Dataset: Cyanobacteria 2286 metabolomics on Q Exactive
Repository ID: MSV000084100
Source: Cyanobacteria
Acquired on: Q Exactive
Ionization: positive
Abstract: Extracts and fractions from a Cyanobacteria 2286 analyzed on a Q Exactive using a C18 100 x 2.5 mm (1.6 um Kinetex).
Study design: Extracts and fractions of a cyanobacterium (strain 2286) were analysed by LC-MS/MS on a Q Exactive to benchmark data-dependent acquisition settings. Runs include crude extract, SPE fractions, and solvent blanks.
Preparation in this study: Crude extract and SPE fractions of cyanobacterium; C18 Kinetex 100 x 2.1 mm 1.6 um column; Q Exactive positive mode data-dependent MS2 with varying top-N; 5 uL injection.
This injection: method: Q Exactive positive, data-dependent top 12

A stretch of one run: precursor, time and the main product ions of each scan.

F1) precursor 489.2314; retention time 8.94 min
56.9654 ... 13,
116.9867 ... 12,
170.9640 ... 19,
188.9743 ... 19,
198.9586 ... 20,
212.9750 ... 24,
228.9697 ... 13,
407.1783 ... 50,
425.1897 ... 100,
448.2050 ... 19

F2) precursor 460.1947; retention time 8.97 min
94.8685 ... 2,
277.0068 ... 5,
337.1190 ... 10,
355.1253 ... 3,
373.1347 ... 15,
391.1477 ... 100,
396.1562 ... 9,
409.1585 ... 15,
414.1624 ... 27,
437.1814 ... 3

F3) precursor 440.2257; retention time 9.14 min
56.9654 ... 62,
269.1799 ... 8,
271.1961 ... 3,
287.1917 ... 5,
317.1454 ... 15,
335.1571 ... 38,
353.1681 ... 100,
358.1743 ... 6,
371.1796 ... 3,
376.1838 ... 16

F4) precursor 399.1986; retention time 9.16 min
56.9654 ... 76,
75.9371 ... 4,
287.1917 ... 5,
317.1482 ... 17,
334.2212 ... 4,
335.1568 ... 44,
335.1902 ... 5,
353.1679 ... 100,
353.2078 ... 8,
376.1852 ... 16
